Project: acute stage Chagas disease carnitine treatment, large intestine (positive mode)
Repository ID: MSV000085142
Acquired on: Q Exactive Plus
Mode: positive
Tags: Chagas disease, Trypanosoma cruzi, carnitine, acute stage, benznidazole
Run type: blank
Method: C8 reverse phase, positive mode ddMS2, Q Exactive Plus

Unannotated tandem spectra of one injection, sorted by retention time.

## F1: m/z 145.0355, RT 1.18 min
121.9663 100
62.9297 37
123.9644 33
103.9558 18
122.0194 13
64.9279 11
84.9602 7
105.9540 6
116.9721 4
124.0154 3
122.9699 3
118.9676 3
131.9619 2
104.0090 2
60.9870 2
80.9402 2
56.9428 1

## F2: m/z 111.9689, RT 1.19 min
72.9377 100
88.0046 27
90.9481 17
87.0045 14
70.9424 11
89.0023 10
77.9993 8
97.0099 6
71.9408 4
67.0548 3
78.9995 3
69.0341 3
69.0453 2
88.9527 2
111.9686 2
98.0076 2
96.0811 2
95.0495 1

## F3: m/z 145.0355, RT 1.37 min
121.9662 100
62.9297 36
123.9643 33
103.9558 19
122.0193 13
64.9279 12
84.9601 7
105.9540 6
131.9617 4
116.9721 3
124.0151 3
118.9674 2
133.9599 1
104.0087 1
80.9401 1

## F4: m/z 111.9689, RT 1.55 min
72.9377 100
88.0047 20
90.9480 17
87.0045 15
89.0022 10
70.9424 10
77.9992 9
97.0099 7
69.0340 3
98.0076 3
71.9407 3
96.0812 3
79.0549 1
78.9997 1
95.0492 1
67.0548 1
85.0651 1
69.0702 1

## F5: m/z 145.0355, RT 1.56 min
121.9662 100
62.9297 38
123.9643 29
103.9558 18
122.0193 13
64.9279 12
84.9601 7
105.9540 5
131.9619 3
124.0150 3
116.9725 2
122.9696 2
60.9870 2
104.0088 2
80.9401 1
118.9674 1

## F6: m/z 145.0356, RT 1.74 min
121.9662 100
62.9297 36
123.9644 33
103.9558 18
122.0193 13
64.9279 10
84.9601 7
105.9540 5
116.9724 3
131.9618 3
124.0152 3
122.9696 2
118.9676 2
80.9400 2
104.0090 1
60.9870 1

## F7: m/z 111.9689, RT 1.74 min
72.9377 100
88.0046 24
90.9480 19
87.0045 17
89.0023 13
70.9423 9
77.9992 8
97.0096 6
78.9994 4
98.0077 4
71.9408 4
69.0340 3
88.9528 2
70.0294 2
67.0547 2
90.0010 1
55.0548 1
70.9970 1

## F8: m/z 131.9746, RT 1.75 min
89.9403 100
71.9299 59
107.9507 54
122.0193 51
72.9377 27
99.0036 24
97.0080 19
78.9976 17
125.9612 15
90.9036 12
86.0969 12
80.9932 11
104.0086 9
60.9872 6
105.0701 5
120.0234 5
130.0165 4
113.9637 4

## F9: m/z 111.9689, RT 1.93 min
72.9377 100
88.0046 35
90.9481 16
87.0045 15
89.0023 12
70.9424 12
97.0098 7
77.9991 7
78.9995 6
67.0549 5
69.0340 4
70.0294 4
79.9972 3
71.9408 3
69.0704 2
96.0087 2
98.0072 2
111.9682 1

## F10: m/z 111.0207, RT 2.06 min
87.0044 100
88.0046 48
77.9992 44
89.0023 18
97.0098 11
70.9424 10
78.9993 6
98.0075 6
96.0096 5
67.0549 3
72.9377 3
90.9480 3
86.0068 3
79.9971 3
68.9939 2
77.0016 2
88.9527 2
55.0549 2

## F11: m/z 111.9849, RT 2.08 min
72.9377 100
88.0046 61
87.0044 53
77.9992 29
89.0023 26
90.9480 18
70.9423 12
97.0101 11
78.9994 10
98.0078 6
96.0092 5
70.9589 4
90.0012 2
71.9408 2
68.0500 2
79.0547 2
67.0547 2
70.0291 2

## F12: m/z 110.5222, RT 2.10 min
87.0044 100
77.9993 49
88.0046 41
89.0023 16
97.0099 10
78.9993 7
70.9424 6
86.0067 5
96.0097 5
72.9376 3
98.0077 3
90.9484 3
67.0547 3
77.0016 2
69.9919 2

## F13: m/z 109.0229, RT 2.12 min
87.0045 100
77.9993 49
88.0046 16
86.0068 6
96.0096 5
72.9376 4
97.0100 3
78.9994 3
77.0016 3
67.0548 2
90.9481 2
81.0703 1

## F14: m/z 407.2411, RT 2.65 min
407.2387 100
84.0813 6
184.0735 5
81.0705 5
277.2165 5
93.0705 5
67.0547 5
79.0545 4
69.0705 4
95.0855 4
72.0813 4
55.0548 4
57.0705 3
133.0648 3
70.0657 3
86.0969 3
84.9602 3
119.0859 3

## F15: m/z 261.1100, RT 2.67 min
261.1084 100
259.1689 72
57.0706 58
205.1214 15
244.1446 6
163.1113 6
81.0703 3
145.1007 3
69.0703 3
98.0965 3
67.0546 3
159.1172 3
188.0830 3
203.1072 3
88.0762 3
93.0700 3
121.0651 2
55.0549 2

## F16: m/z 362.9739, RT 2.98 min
116.0529 100
88.0219 74
360.9769 52
59.9909 26
362.9731 17
118.0487 13
231.9704 12
117.0567 11
90.0177 9
72.0813 7
89.0253 5
61.9866 3
233.9669 2
232.9740 2
229.9722 2
254.9855 2
154.0111 1

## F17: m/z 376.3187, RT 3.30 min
376.3179 100
100.0759 6
57.0705 5
72.0447 5
95.0858 5
184.0728 5
91.0543 4
55.0548 4
81.0703 4
374.3628 3
286.2844 3
100.8921 3
268.3030 3
67.0547 3
93.8576 3
111.8628 3

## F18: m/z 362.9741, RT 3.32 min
116.0530 100
88.0220 63
360.9771 36
59.9909 18
362.9729 17
118.0487 15
117.0567 11
90.0177 10
231.9703 9
72.0814 6
89.0255 5
90.9770 3
254.9868 3
61.9867 3
158.9642 2
229.9730 2
233.9665 1
119.0517 1

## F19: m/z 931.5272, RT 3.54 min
286.9895 100
931.5252 22
124.9373 9
268.9790 7
929.7396 5
485.2006 5
287.9929 5
81.0703 5
184.0730 4
142.9476 4
91.0546 4
465.2329 4
95.0860 4
67.0548 3
305.0009 3
93.0701 3
655.5639 3
341.3043 2

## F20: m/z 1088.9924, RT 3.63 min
1088.9893 100
1086.9714 10
86.0965 3
184.0731 3
264.2679 1
124.9373 1
286.9885 1
292.2985 1
1086.7833 1
184.8892 1
218.0609 1
152.8938 1
520.5069 1
311.3750 1

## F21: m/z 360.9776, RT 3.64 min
116.0530 100
88.0219 67
360.9767 44
59.9909 19
117.0565 11
118.0486 8
231.9704 8
72.0813 6
358.9807 5
229.9728 5
90.0175 5
89.0255 2
254.9871 1
90.9772 1
230.9771 1

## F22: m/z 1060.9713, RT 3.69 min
1060.9590 100
1058.9415 4
86.0970 3
286.9908 2
788.5193 1
292.3005 1
184.0739 1
340.2779 1
349.1943 1
507.4797 1
128.1230 1

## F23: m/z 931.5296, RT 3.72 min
286.9897 100
931.5268 23
124.9376 9
929.7505 5
268.9785 5
287.9935 5
485.2032 4
81.0703 4
95.0859 3
142.9480 3
67.0548 3
93.0701 3
304.9993 3
69.0705 3
184.0734 2
79.0542 2
465.2356 2
91.0541 2

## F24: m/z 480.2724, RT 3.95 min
312.0836 100
278.0960 50
266.0966 28
314.0817 27
313.0870 15
280.0945 15
124.9374 10
279.0994 9
268.0945 7
251.0853 7
343.1306 7
90.9771 7
461.2038 6
267.0983 6
170.0150 6
312.1197 3
107.0855 3
171.0232 3

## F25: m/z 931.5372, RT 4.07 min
286.9897 100
931.5278 26
124.9376 8
929.7496 7
268.9790 6
287.9936 5
485.2028 5
95.0860 4
142.9481 4
81.0704 4
67.0548 3
305.0009 3
79.0547 3
465.2343 2
93.0697 2
91.0542 2
328.0161 2
69.0700 2

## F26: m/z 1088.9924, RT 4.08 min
1088.9891 100
1086.9738 8
164.9299 1
292.2987 1
124.9376 1
308.9738 1
167.9794 1

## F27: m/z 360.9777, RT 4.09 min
116.0530 100
88.0219 62
360.9769 59
59.9909 19
117.0568 9
231.9706 9
118.0489 8
90.9771 7
90.0178 5
72.0813 5
229.9723 4
89.0253 3
358.9792 3
158.9639 3
254.9860 3
226.9502 2
61.9866 2

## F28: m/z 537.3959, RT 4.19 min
537.3975 100
368.1287 64
322.1417 31
334.1414 27
369.1312 13
282.2802 9
323.1462 8
367.1354 6
335.1451 3
174.0288 3
254.0808 3
71.0860 3
320.1425 3
172.0137 3
135.9646 2
370.1277 2
128.9537 2
57.0708 2

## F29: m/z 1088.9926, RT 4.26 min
1088.9891 100
1086.9742 13
124.9378 1

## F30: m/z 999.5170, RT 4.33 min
286.9897 100
931.5277 47
932.5294 25
73.0474 11
933.5372 9
355.0701 9
268.9789 8
124.9375 8
91.0583 8
308.9721 7
299.0616 7
285.0092 6
465.2338 5
997.8499 5
225.0426 5
164.9301 5
359.0276 5
114.0735 4

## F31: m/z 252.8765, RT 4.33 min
184.8887 100
136.0617 98
116.0529 40
88.0219 29
228.9650 15
185.8889 10
230.9630 8
148.0243 5
251.1242 4
57.0705 4
184.9798 3
177.9747 3
59.9910 3
197.1165 3
137.0661 3
117.0548 2
62.9299 2
208.9400 2

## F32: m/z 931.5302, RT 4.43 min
286.9898 100
931.5258 22
124.9375 9
929.7528 8
268.9790 6
287.9936 6
67.0548 5
142.9479 4
485.2026 4
81.0704 4
95.0856 3
465.2336 3
305.0011 3
91.0542 2
328.0159 2
79.0543 2
631.4920 2
184.8884 2

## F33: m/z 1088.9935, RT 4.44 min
1088.9901 100
1086.9755 14
292.3018 1

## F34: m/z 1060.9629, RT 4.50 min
1060.9601 100
788.5159 4
124.9376 2
1058.9294 2
167.9799 2
286.9902 1
789.5178 1
292.2989 1
81.0704 1
90.9769 1
226.9519 1
790.5209 1
158.9641 1
146.9822 1
554.9389 1
921.0742 1
900.7343 1
176.9909 1

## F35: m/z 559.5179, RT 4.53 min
559.5162 100
90.9772 4
64.9780 3
357.1479 3
232.0325 2
411.0961 2
81.0702 2
67.0552 1

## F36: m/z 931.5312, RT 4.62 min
286.9897 100
931.5175 24
929.7505 11
124.9375 9
268.9790 5
81.0704 5
67.0548 5
287.9941 5
142.9480 4
95.0858 3
485.2017 3
79.0547 3
91.0547 3
93.0704 3
465.2355 3
305.0000 3
328.0155 2
69.0704 2

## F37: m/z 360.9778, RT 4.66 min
116.0530 100
88.0219 72
360.9769 46
59.9909 23
117.0566 10
90.9770 10
231.9705 10
118.0488 9
90.0178 6
72.0814 6
158.9637 5
358.9792 4
89.0253 4
229.9725 3
226.9512 3
254.9864 1
230.9755 1

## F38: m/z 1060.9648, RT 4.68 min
1060.9602 100
788.5129 4
1058.9380 3
124.9377 2
167.9808 2
789.5209 2
286.9905 1
790.5260 1
292.3026 1
731.5536 1
925.2394 1
158.9644 1
90.9773 1
685.7086 1
142.9486 1

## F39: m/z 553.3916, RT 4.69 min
551.6322 100
313.1801 27
553.3875 20
57.0705 11
299.3510 7
142.9385 4
298.3460 3
314.1849 3
64.9779 3
58.0657 2
83.0860 2
255.8216 2
71.0862 2
85.1012 2
509.4243 2
95.0865 2
243.9107 2
130.0146 2

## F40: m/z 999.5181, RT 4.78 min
286.9897 100
931.5279 42
932.5311 22
933.5389 8
124.9380 7
268.9797 7
308.9712 7
164.9299 6
287.9928 6
485.2007 6
997.8431 5
184.8886 5
465.2324 4
73.0474 4
81.0703 4
929.7517 2
328.0177 2
74.0969 2

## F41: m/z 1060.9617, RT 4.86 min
1060.9600 100
1058.9412 3
788.5185 3
292.2995 2
124.9380 1
90.9775 1
789.5230 1
286.9919 1
82.0657 1
278.2845 1
790.5231 1
226.9526 1
644.5833 1

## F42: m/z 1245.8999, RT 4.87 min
1245.8995 100
226.9510 8
90.9770 4
158.9644 2
566.8889 1
1160.2405 1
634.8683 1
702.8591 1
1244.3463 1
1243.8893 1
227.9564 1
1095.5492 1
821.9562 1
498.8992 1
124.9376 1
255.8419 1
224.0719 1
431.0772 1

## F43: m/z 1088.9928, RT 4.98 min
1088.9891 100
1086.9735 15

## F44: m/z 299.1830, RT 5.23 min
299.1823 100
116.0530 45
88.0220 41
184.8889 10
59.9908 8
57.0704 5
253.1776 4
83.0857 1
123.9637 1

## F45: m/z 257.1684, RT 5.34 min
239.1570 100
257.1675 27
240.1598 16
120.9875 12
168.0710 10
154.0554 7
241.1536 6
167.0636 6
215.0349 5
142.1218 3
181.1697 3
153.0481 3
215.0170 3
95.0609 3
69.0451 3
71.0991 3
216.1234 2
58.0660 2

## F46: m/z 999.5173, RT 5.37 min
286.9897 100
931.5267 43
932.5317 20
124.9376 9
308.9709 7
164.9296 7
287.9928 6
933.5381 6
268.9791 6
485.2027 5
997.8464 5
465.2327 4
929.7418 4
142.9477 4
304.9995 4
74.0969 3
73.0472 3
930.7536 2

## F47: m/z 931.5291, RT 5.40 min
286.9897 100
931.5175 23
929.7538 12
124.9375 8
268.9792 6
287.9930 5
142.9483 4
485.2036 3
81.0704 3
95.0860 3
465.2337 3
67.0548 3
304.9998 3
93.0703 2
328.0165 2
91.0546 2
69.0704 2
109.1014 2

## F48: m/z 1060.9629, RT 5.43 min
1060.9600 100
1058.9397 2
90.9773 2
788.5137 2
226.9515 1
158.9644 1
286.9915 1
124.9377 1
167.9806 1
292.3009 1

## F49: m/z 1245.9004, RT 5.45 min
1245.8987 100
226.9512 21
90.9770 16
158.9638 13
566.8896 7
286.9893 6
430.9132 5
308.9715 4
444.9454 4
498.8985 4
634.8727 4
702.8575 3
164.9306 3
837.6800 3
124.9372 2
931.5043 1
465.2323 1
770.8540 1

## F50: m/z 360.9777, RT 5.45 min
116.0530 100
88.0219 65
360.9767 50
90.9770 23
59.9909 20
117.0568 10
158.9639 10
231.9707 8
118.0488 8
226.9512 7
72.0814 5
90.0176 4
358.9784 4
89.0253 3
229.9725 3
254.9859 2
154.0104 1
61.9867 1

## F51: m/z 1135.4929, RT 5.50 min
286.9897 100
931.5264 56
444.9463 40
308.9714 40
376.9589 35
164.9298 31
932.5295 25
290.9608 16
933.5358 9
124.9376 8
268.9792 6
1133.9800 6
287.9933 5
465.2341 5
485.2039 4
305.0007 3
1133.7172 3
999.5130 3

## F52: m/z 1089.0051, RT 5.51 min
1088.9897 100
1086.9741 8
308.9715 4
164.9307 3
290.9604 2
376.9593 2
444.9459 2
90.9771 2
286.9880 2
226.9513 2
158.9638 1
124.9377 1
465.2309 1

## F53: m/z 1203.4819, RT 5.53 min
286.9897 100
931.5267 54
308.9716 54
444.9464 46
164.9299 38
376.9592 37
512.9346 27
290.9612 25
932.5302 24
933.5372 9
124.9375 9
268.9790 6
287.9930 5
485.2028 5
465.2354 5
358.9477 5
305.0005 4
326.9820 4

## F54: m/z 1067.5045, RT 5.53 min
286.9897 100
931.5272 55
932.5303 25
376.9591 21
308.9717 18
164.9299 15
933.5385 12
292.2994 11
290.9611 8
124.9375 8
268.9791 7
287.9933 6
485.2036 5
305.0002 4
465.2356 3
142.9480 3
293.3027 2
82.0657 2

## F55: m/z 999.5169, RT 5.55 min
286.9897 100
931.5272 45
932.5303 21
933.5380 9
124.9375 7
308.9716 7
268.9793 7
287.9930 6
164.9299 5
485.2037 5
465.2345 3
142.9480 3
305.0004 3
328.0165 2
290.9610 2
265.0073 1
349.2116 1

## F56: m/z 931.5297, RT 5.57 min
286.9897 100
931.5270 22
124.9375 7
268.9792 6
287.9930 5
485.2029 4
305.0002 3
465.2346 3
142.9480 3
328.0166 2
184.8891 1

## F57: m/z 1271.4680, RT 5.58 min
286.9897 100
308.9716 98
512.9340 71
444.9464 69
164.9299 61
376.9589 42
290.9611 38
931.5261 34
580.9208 22
932.5296 17
226.9512 14
90.9770 14
124.9375 11
358.9481 11
186.9120 8
158.9640 8
268.9795 6
132.9872 5

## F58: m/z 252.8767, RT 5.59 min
184.8889 100
136.0617 13
185.8894 10
116.0526 5
88.0219 4
64.9779 2
118.9717 2
184.9798 2
251.1292 1
59.0610 1

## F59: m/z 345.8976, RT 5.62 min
90.9770 100
277.9084 13
91.0547 12
158.9645 9
64.9779 3
278.9097 2
58.0659 2
211.2045 1
223.7900 1
61.0908 1

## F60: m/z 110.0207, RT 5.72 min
88.0046 100
87.0044 92
77.9993 49
78.9994 23
97.0099 19
89.0023 19
110.0202 7
86.0068 7
79.9972 3
96.0096 3
98.0075 3
72.9377 2
99.0143 2
92.8578 2
98.9622 2
62.0015 2
